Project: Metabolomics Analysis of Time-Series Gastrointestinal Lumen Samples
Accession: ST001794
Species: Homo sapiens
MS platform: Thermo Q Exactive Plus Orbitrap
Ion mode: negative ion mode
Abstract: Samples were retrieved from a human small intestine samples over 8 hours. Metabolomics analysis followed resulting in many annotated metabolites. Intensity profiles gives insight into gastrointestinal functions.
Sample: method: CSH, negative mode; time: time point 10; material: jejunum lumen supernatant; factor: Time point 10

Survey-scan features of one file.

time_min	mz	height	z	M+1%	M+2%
6.16	213.1361	1.5e5	-	-	-
6.16	701.4900	1.4e5	1	64	-
6.16	292.8905	1.9e5	-	-	-
6.16	214.0647	1.2e5	-	-	-
6.17	143.1061	2.6e5	-	-	-
6.18	396.9294	1.6e5	-	-	-
6.19	288.9077	2.2e5	-	-	-
6.21	212.1259	4.2e5	-	-	-
6.22	234.9197	2.3e5	-	-	-
6.22	447.2166	1.7e5	-	-	-
6.22	213.0219	1.4e5	-	-	-
6.24	233.9229	2.0e5	-	-	-
6.24	220.0190	1.7e5	-	-	-
6.24	336.9088	1.1e5	-	-	-
6.24	846.6213	5.9e5	1	47	17
6.24	135.0342	2.6e5	-	-	-
6.24	212.0992	2.5e5	-	-	-
6.25	286.9109	3.5e5	-	-	-
6.25	501.4299	1.2e5	-	-	-
6.26	213.1339	1.6e5	-	-	-
6.27	507.3725	1.4e5	-	-	-
6.28	262.0200	2.6e5	-	-	-
6.28	156.9419	1.8e5	-	-	-
6.29	344.1344	1.6e5	-	-	-
6.29	139.0054	4.6e5	-	-	-
6.29	155.9454	2.0e5	-	-	-
6.29	394.2616	1.9e5	-	-	-
6.29	882.5431	1.2e5	-	-	-
6.29	446.2225	1.1e5	-	-	-
6.29	721.5459	1.1e5	-	-	-
6.30	409.4037	5.7e5	1	35	-
6.31	800.5407	4.8e5	1	45	-
6.31	176.9479	3.1e5	-	-	-
6.31	325.1832	2.1e5	-	-	-
6.31	786.5252	1.4e5	-	-	-
6.31	287.9933	1.1e5	-	-	-
6.31	208.9335	6.4e5	-	-	-
6.31	368.2458	4.2e5	-	-	-
6.31	439.2820	2.2e5	-	-	-
6.31	297.1518	1.5e5	-	-	-
6.31	297.9966	1.4e5	-	-	-
6.31	508.3476	1.4e5	-	-	-
6.31	264.0155	1.1e5	-	-	-
6.32	492.3604	1.9e5	-	-	-
6.32	370.2425	1.7e5	-	-	-
6.32	482.3315	1.5e5	-	-	-
6.32	218.9624	1.1e5	-	-	-
6.33	232.9235	9.4e5	-	-	-
6.33	445.2200	3.2e5	-	-	-
6.33	469.2643	2.9e5	1	18	-
6.33	483.3263	2.6e5	1	14	-
6.33	311.1676	2.5e5	-	-	-
6.34	212.1335	9.6e5	-	-	-
6.34	701.5345	8.0e5	1	45	13
6.34	677.4902	5.5e5	1	43	42
6.34	212.0516	2.7e5	-	-	-
6.34	310.9011	1.7e5	-	-	-
6.34	212.0483	2.2e5	-	-	-
6.34	212.1028	1.4e5	-	-	-
6.35	393.2942	1.7e5	-	-	-
6.35	687.5187	1.5e5	1	35	-
6.36	126.9997	1.0e6	-	-	-
6.36	213.0885	1.7e5	-	-	-
6.36	212.0993	1.6e5	-	-	-
6.36	600.5114	1.3e5	-	-	-
6.36	642.5298	1.1e5	-	-	-
6.37	545.5374	2.7e5	-	-	-
6.37	628.5465	1.3e5	1	38	-
6.38	156.9959	1.2e5	-	-	-
6.39	212.1350	3.1e5	-	-	-
6.39	215.0812	1.2e5	-	-	-
6.40	212.0438	1.1e5	-	-	-
6.41	137.0259	1.3e5	-	-	-
6.43	651.5189	6.3e5	1	40	-
6.43	627.4744	3.6e5	1	46	35
6.43	118.0282	2.0e5	-	-	-
6.43	637.5037	1.4e5	-	-	-
6.43	212.0437	1.3e5	-	-	-
6.43	126.9996	1.1e6	-	-	-
6.45	370.8674	1.1e5	-	-	-
6.48	213.0890	1.6e5	-	-	-
6.48	116.0238	1.1e5	-	-	-
6.48	212.0925	3.8e5	-	-	-
6.48	284.2667	1.4e5	-	-	-
6.49	279.2318	3.1e5	-	-	-
6.49	344.1343	1.5e5	-	-	-
6.50	664.5224	5.7e5	1	24	-
6.50	135.0343	2.7e5	-	-	-
6.50	482.3316	1.9e5	-	-	-
6.50	439.2819	1.8e5	-	-	-
6.50	370.2425	1.5e5	-	-	-
6.50	655.4877	1.0e6	1	50	10
6.50	230.0479	1.7e5	-	-	-
6.50	681.5107	1.6e5	-	-	-
6.50	220.0189	1.4e5	-	-	-
6.51	577.4127	1.5e5	-	-	-
6.51	660.5190	1.1e5	-	-	-
6.52	680.5087	2.2e5	-	-	-
6.52	492.3605	1.7e5	-	-	-
6.52	447.2163	1.2e5	-	-	-
6.52	434.3376	1.2e5	-	-	-
6.53	126.9996	1.1e6	-	-	-
6.53	449.3108	2.6e5	-	-	-
6.53	483.3262	2.0e5	1	24	-
6.53	507.3717	2.0e5	-	-	-
6.53	232.9781	1.9e5	-	-	-
6.53	233.9230	1.4e5	-	-	-
6.54	396.9292	1.4e5	-	-	-
6.54	214.0647	1.2e5	-	-	-
6.54	404.8958	1.2e5	-	-	-
6.54	212.1332	1.0e6	-	-	-
6.54	381.0080	1.1e5	-	-	-
6.55	644.5374	7.5e5	1	45	37
6.55	135.0341	2.3e5	-	-	-
6.55	854.6629	2.0e5	1	28	-
6.55	668.5815	1.6e5	-	-	-
6.55	608.5612	1.2e5	-	-	-
6.55	669.5867	1.1e5	-	-	-
6.56	486.8985	1.1e5	-	-	-
6.56	344.9781	1.1e5	-	-	-
6.57	330.9987	1.2e5	-	-	-
6.58	212.9266	3.1e5	-	-	-
6.58	304.2089	1.4e5	-	-	-
6.58	215.0809	1.1e5	-	-	-
6.59	212.0134	8.2e5	-	-	-
6.61	310.9011	1.6e5	-	-	-
6.62	529.4608	7.0e5	1	43	-
6.62	599.5272	4.1e5	1	33	32
6.62	623.5716	2.2e5	1	44	-
6.62	213.0151	1.1e5	-	-	-
6.62	264.0156	1.1e5	-	-	-
6.62	316.1030	1.2e5	-	-	-
6.62	626.5457	1.2e5	-	-	-
6.62	409.2433	1.1e5	-	-	-
6.63	212.1269	9.1e5	-	-	-
6.63	284.9894	1.1e5	-	-	-
6.64	156.9419	1.5e5	-	-	-
6.64	211.2256	3.1e5	-	-	-
6.65	924.5249	1.5e5	-	-	-
6.67	116.9709	1.8e5	-	-	-
6.67	703.5509	1.4e5	-	-	-
6.69	423.4195	1.2e6	1	29	-
6.69	924.0243	1.2e5	-	-	-
6.69	925.0269	1.1e5	-	-	-
6.70	135.0342	2.6e5	-	-	-
6.70	212.1270	1.0e6	-	-	-
6.71	126.9997	1.1e6	-	-	-
6.71	213.1355	1.6e5	-	-	-
6.73	415.3056	1.3e5	-	-	-
6.74	482.3320	1.3e5	-	-	-
6.77	765.6181	3.0e5	-	-	-
6.77	801.5948	3.0e5	-	-	-
6.78	803.5947	1.5e5	1	29	-
6.79	802.5975	1.8e5	-	-	-
6.79	766.6210	2.0e5	-	-	-
6.79	297.9965	1.3e5	-	-	-
6.79	440.9966	1.1e5	-	-	-
6.82	212.0208	6.9e5	-	-	-
6.82	116.9269	1.6e5	-	-	-
6.82	383.1734	1.2e5	-	-	-
6.83	121.0279	1.3e5	-	-	-
6.84	116.0238	1.1e5	-	-	-
6.84	532.4704	3.8e5	-	-	-
6.84	287.9933	1.3e5	-	-	-
6.85	567.4342	7.4e5	1	43	-
6.85	507.3734	1.9e5	-	-	-
6.85	393.2941	1.9e5	-	-	-
6.85	858.6665	1.2e5	-	-	-
6.86	214.0800	9.4e5	-	-	-
6.86	132.3651	3.4e5	-	-	-
6.86	529.2375	1.6e5	-	-	-
6.86	220.0190	1.5e5	-	-	-
6.86	132.6160	1.4e5	-	-	-
6.86	450.3131	1.2e5	-	-	-
6.86	344.1344	2.0e5	-	-	-
6.86	619.4597	1.9e5	-	-	-
6.86	298.1289	1.9e5	-	-	-
6.86	132.3682	1.9e5	-	-	-
6.87	492.3605	2.7e5	-	-	-
6.87	213.0201	1.7e5	-	-	-
6.87	212.0382	1.5e5	-	-	-
6.87	334.1057	1.2e5	-	-	-
6.88	146.0232	1.2e5	-	-	-
6.88	240.9445	1.1e5	-	-	-
6.89	171.1376	2.1e5	-	-	-
6.89	212.0483	2.0e5	-	-	-
6.91	212.1025	1.6e5	-	-	-
6.91	288.9078	1.5e5	-	-	-
6.92	627.5188	2.5e5	1	48	-
6.92	415.3055	1.2e5	-	-	-
6.92	603.4742	1.1e5	-	-	-
6.94	336.9630	1.1e5	-	-	-
6.94	212.0140	1.1e6	-	-	-
6.94	196.0237	1.3e5	-	-	-
6.95	455.0123	1.3e5	-	-	-
6.95	382.9142	1.1e5	-	-	-
6.96	659.5695	5.8e5	1	26	-
6.96	148.1116	1.8e5	-	-	-
6.96	269.2478	1.5e5	-	-	-
6.97	126.9997	1.2e6	-	-	-
